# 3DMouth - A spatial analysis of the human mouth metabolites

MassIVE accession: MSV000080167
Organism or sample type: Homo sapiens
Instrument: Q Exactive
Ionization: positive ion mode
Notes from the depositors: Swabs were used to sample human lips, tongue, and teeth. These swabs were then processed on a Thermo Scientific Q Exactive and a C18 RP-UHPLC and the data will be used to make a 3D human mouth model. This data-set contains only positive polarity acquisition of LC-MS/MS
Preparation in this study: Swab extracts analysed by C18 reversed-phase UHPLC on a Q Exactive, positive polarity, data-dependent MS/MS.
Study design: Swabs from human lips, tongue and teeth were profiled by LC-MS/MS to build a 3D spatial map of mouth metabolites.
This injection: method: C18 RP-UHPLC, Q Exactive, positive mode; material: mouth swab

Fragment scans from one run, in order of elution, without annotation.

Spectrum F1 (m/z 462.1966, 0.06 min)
- >30%: 155.0701; 431.1918
- 10-30%: 99.0453; 111.0453; 215.0948; 432.2019
- <10%: 83.0502; 113.0608; 156.0755; 173.0819

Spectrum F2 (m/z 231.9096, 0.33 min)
- >30%: 172.9521; 190.9627
- 10-30%: 84.9602; 130.0879; 154.9415
- <10%: 136.9311; 176.9408; 200.9306; 204.9334; 231.9085

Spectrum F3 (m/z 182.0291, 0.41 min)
- >30%: 113.9638; 131.9741; 159.0129
- 10-30%: 116.9663; 130.9818; 141.9584; 144.9973; 159.9690; 160.0136
- <10%: 136.0756

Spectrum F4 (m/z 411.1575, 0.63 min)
- >30%: 217.0694; 411.1628
- 10-30%: 218.0760
- <10%: 105.0431; 202.9581; 337.1200

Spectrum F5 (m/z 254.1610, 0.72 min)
- >30%: 192.0766; 209.1031
- 10-30%: 149.0709; 193.0825
- <10%: 89.0611; 133.0859; 175.0504; 193.0988; 210.1063; 213.9225

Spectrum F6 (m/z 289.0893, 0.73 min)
- >30%: 114.0916; 158.1174
- <10%: 84.9608; 140.0708; 159.1221; 187.0593; 237.9114; 248.9028; 265.9013; 267.8870

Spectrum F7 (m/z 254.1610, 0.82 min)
- >30%: 192.0766; 209.1031
- 10-30%: 193.0803
- <10%: 89.0602; 103.0757; 149.0708; 175.0502; 210.1061; 213.9223

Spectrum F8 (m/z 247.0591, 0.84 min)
- >30%: 114.0916; 247.0590
- 10-30%: 111.0452; 181.0192; 224.9306; 237.9120
- <10%: 84.9609; 118.0869; 124.0878; 161.9624

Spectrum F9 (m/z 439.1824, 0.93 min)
- >30%: 231.0852
- 10-30%: 232.0922
- <10%: 161.1408; 214.0617; 258.1939

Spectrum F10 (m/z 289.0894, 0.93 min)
- >30%: 114.0915; 158.1175
- 10-30%: 159.1215
- <10%: 84.9609; 115.0960; 192.9135; 237.9111; 248.9030; 265.8982; 266.9138

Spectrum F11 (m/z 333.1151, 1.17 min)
- >30%: 140.0681; 333.1159
- <10%: 142.1013; 224.8024

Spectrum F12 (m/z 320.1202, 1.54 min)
- >30%: 129.0530; 214.0619; 232.0726; 261.1347; 303.0988
- 10-30%: 83.0783; 110.0621; 180.8767; 192.8960

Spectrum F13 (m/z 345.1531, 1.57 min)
- >30%: 345.1579
- 10-30%: 123.0933; 140.0695; 155.0719; 173.0824
- <10%: 175.9716; 322.8689

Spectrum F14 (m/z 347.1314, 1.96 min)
- >30%: 347.1307
- <10%: 201.0752; 231.0869; 259.0822; 280.0269

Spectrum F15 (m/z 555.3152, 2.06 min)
- >30%: 289.1518
- 10-30%: 145.0736; 290.1550
- <10%: 189.0662; 289.1077; 289.1218

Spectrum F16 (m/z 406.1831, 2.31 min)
- >30%: 319.1161; 406.1841
- 10-30%: 320.1185
- <10%: 140.0699; 155.0722; 251.0843; 273.0663; 284.1038; 319.0825; 389.1882

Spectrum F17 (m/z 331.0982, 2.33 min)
- >30%: 259.0789; 299.1100
- <10%: 124.0767; 140.0720; 142.0871; 215.0554; 260.0865; 286.0374; 300.1182; 308.9029

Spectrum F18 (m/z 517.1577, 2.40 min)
- >30%: 301.0592
- 10-30%: 302.0625; 319.0696
- <10%: 229.0382; 273.0644; 320.0731

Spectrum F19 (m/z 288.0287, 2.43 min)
- >30%: 181.0620; 288.0285
- 10-30%: 123.1183; 158.1174; 173.9998; 202.1072
- <10%: 102.0917; 159.0672; 178.9997; 188.0157

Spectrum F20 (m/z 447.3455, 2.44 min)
- >30%: 301.0592; 319.0697
- <10%: 89.0609; 103.0766; 151.0880; 163.0293; 229.0410; 247.0513; 301.0270; 302.0682

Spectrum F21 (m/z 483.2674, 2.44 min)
- >30%: 167.0814
- 10-30%: 83.0861; 149.0708; 168.0849; 249.1594
- <10%: 121.0761; 123.0918; 193.0968; 250.1627

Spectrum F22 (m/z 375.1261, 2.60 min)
- >30%: 375.1251
- 10-30%: 303.1046
- <10%: 103.0768; 113.1541; 123.0927; 171.0665; 202.1094; 215.0549; 259.0821; 315.1340

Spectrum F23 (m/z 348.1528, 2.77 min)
- >30%: 232.0690; 348.1526
- 10-30%: 188.0793
- <10%: 157.0835; 175.0451; 189.0829; 214.0585; 233.0722; 331.1259

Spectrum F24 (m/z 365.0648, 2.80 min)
- >30%: 163.0276; 191.0225; 365.0651
- 10-30%: 119.0016; 181.0382; 209.0330
- <10%: 84.9602; 137.0121; 145.0170; 192.0260

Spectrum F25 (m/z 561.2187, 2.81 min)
- >30%: 107.0705; 219.0761; 237.0866; 281.1127
- 10-30%: 89.0601; 193.0970; 220.0794
- <10%: 175.0500; 238.0899; 282.1161

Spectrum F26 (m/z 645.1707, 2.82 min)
- >30%: 163.0276; 191.0225; 365.0652
- 10-30%: 181.0381; 209.0330; 366.0684; 383.0756
- <10%: 119.0017; 145.0169; 192.0259

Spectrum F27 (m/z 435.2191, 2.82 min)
- >30%: 435.2194
- <10%: 111.0445; 155.0700; 156.0735; 157.0752; 173.0808; 293.1419; 337.1265; 363.1423; 389.2143

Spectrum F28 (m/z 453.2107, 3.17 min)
- >30%: 453.2110
- 10-30%: 293.1369; 337.1267
- <10%: 145.0736; 173.0810; 294.1401; 319.1166; 331.1255; 332.1291; 338.1298

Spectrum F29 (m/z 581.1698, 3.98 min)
- >30%: 251.0799; 361.1165
- 10-30%: 155.0701; 163.0276; 273.0642; 362.1200; 581.1671
- <10%: 252.0835; 255.0537; 259.1072

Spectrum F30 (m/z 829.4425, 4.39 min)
- >30%: 155.0701; 173.0807
- 10-30%: 89.0601; 111.0443; 133.0859; 217.1068; 261.1328
- <10%: 137.0596; 156.0735; 389.1801

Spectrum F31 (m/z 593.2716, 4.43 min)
- >30%: 99.0444; 101.0600; 123.0917; 149.0708; 155.0701; 167.0814; 173.0807; 217.1068
- 10-30%: 111.0443; 433.2061

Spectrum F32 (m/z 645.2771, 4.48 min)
- >30%: 149.0709; 155.0701; 173.0808; 193.0971; 217.1069; 219.0762; 365.1703
- 10-30%: 111.0443; 259.1075; 281.1129

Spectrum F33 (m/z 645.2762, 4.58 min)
- >30%: 149.0709; 155.0702; 173.0808; 193.0971; 217.1069; 219.0763; 365.1704
- 10-30%: 111.0443; 259.1075; 281.1128

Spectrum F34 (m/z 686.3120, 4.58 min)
- >30%: 155.0701; 173.0808; 217.1069; 219.0762
- 10-30%: 111.0443; 261.1330; 389.1802; 433.2067; 669.2858; 670.2899

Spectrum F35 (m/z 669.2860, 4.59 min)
- >30%: 155.0702; 173.0809; 217.1070; 219.0763
- 10-30%: 111.0443; 261.1331; 389.1802
- <10%: 156.0735; 220.0795; 433.2067

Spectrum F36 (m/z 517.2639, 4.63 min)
- >30%: 89.0602; 111.0443; 149.0960; 155.0701; 173.0808
- 10-30%: 103.0757; 133.0859; 217.1069; 289.0366; 517.2654

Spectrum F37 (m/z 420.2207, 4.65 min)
- >30%: 111.0443; 155.0702; 156.0736; 157.0751; 173.0808; 174.0841; 175.0857; 217.1069; 218.1102; 219.1120

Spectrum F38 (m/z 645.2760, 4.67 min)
- >30%: 111.0443; 149.0709; 155.0701; 173.0809; 193.0971; 217.1069; 219.0762; 259.1075; 365.1703
- 10-30%: 107.0705

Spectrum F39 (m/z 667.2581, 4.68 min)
- >30%: 667.2581
- 10-30%: 155.0701
- <10%: 89.0601; 103.0757; 111.0455; 173.0808; 217.1069; 219.0797; 225.0425; 433.2054

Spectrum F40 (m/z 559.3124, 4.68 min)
- >30%: 167.0814; 359.1346
- 10-30%: 123.0918; 149.0709
- <10%: 83.0861; 168.0849; 315.1446; 360.1376; 441.2127; 442.2162

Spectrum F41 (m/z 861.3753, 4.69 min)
- >30%: 149.0709; 155.0701; 173.0808; 217.1069; 219.0762; 259.1074
- 10-30%: 111.0443; 193.0970; 365.1706; 861.3737

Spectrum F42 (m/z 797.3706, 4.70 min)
- >30%: 155.0701; 173.0808; 259.1075
- 10-30%: 111.0443; 156.0736; 193.0971; 217.1069; 231.1125; 303.1338; 797.3685

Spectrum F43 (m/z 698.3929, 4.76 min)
- >30%: 111.0443; 155.0701; 173.0807; 217.1069
- 10-30%: 89.0602; 129.0547; 133.0859; 261.1329; 376.1330; 433.2058

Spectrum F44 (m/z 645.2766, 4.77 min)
- >30%: 111.0443; 149.0709; 155.0701; 173.0808; 193.0970; 217.1069; 219.0762; 259.1074; 365.1703
- 10-30%: 107.0705

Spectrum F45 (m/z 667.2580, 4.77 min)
- >30%: 155.0701; 219.0762; 667.2578
- 10-30%: 111.0443; 173.0808; 217.1069; 261.1329; 389.1801
- <10%: 433.2067; 435.1753

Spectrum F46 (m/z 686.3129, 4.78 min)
- >30%: 155.0701; 173.0808; 217.1069; 219.0762
- 10-30%: 111.0443; 261.1329; 281.1127; 389.1801; 435.1752; 669.2856

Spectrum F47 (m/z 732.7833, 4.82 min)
- >30%: 155.0701; 219.0762; 376.1329
- 10-30%: 156.0735; 173.0808; 217.1068; 218.1102; 220.0795; 377.1357; 435.2146

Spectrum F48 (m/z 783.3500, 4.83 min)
- >30%: 111.0444; 155.0701; 173.0808; 217.1070; 259.1074
- 10-30%: 129.0548; 149.0708; 185.0809; 401.1804; 617.2808

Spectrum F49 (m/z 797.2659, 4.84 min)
- >30%: 251.0800; 361.1166
- 10-30%: 155.0702; 163.0276; 273.0642; 362.1199; 471.1534
- <10%: 252.0835; 317.0902; 472.1574

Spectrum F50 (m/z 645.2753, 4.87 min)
- >30%: 344.1299
- 10-30%: 155.0701
- <10%: 111.0443; 163.0276; 236.0801; 251.0798; 273.0640; 322.1167; 345.1322; 361.1165

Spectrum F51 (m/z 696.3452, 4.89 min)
- >30%: 155.0701; 217.1068; 649.3057
- 10-30%: 111.0442; 156.0735; 173.0807; 650.3089
- <10%: 83.0496; 129.0547; 605.2796

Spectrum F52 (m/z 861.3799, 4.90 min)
- >30%: 149.0708; 155.0701; 193.0970; 217.1068; 219.0761; 259.1073
- 10-30%: 111.0442; 173.0807; 365.1701; 433.2063

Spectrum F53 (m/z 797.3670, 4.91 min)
- >30%: 155.0701; 259.1074
- 10-30%: 111.0443; 173.0807; 193.0971; 217.1068; 231.1125; 303.1334
- <10%: 149.0709; 156.0734

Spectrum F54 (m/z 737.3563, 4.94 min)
- >30%: 155.0701; 173.0807
- 10-30%: 111.0443; 217.1068
- <10%: 83.0496; 89.0602; 127.0754; 156.0735; 261.1328; 389.1800

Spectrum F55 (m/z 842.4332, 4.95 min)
- >30%: 155.0701; 173.0807
- 10-30%: 111.0443; 217.1068
- <10%: 83.0496; 89.0601; 156.0735; 261.1330; 433.2063; 825.4097

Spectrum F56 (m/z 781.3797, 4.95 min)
- >30%: 155.0701; 173.0807
- 10-30%: 111.0443; 217.1069
- <10%: 83.0496; 89.0602; 127.0753; 129.0546; 156.0735; 261.1329

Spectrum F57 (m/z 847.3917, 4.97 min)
- >30%: 200.2371; 847.3923
- <10%: 116.1436; 155.0701; 201.2403

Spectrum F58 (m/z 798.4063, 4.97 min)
- >30%: 155.0701; 173.0807
- 10-30%: 111.0443; 217.1068
- <10%: 83.0496; 89.0602; 156.0735; 259.1073; 261.1331; 781.3839

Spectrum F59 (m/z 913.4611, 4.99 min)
- >30%: 155.0701; 173.0807
- 10-30%: 89.0601; 111.0442; 217.1068
- <10%: 83.0496; 133.0859; 137.0596; 156.0735; 261.1328

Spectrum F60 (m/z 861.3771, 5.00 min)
- >30%: 149.0709; 155.0701; 173.0808; 193.0970; 217.1069; 219.0762; 259.1074
- 10-30%: 111.0443; 365.1700; 433.2067
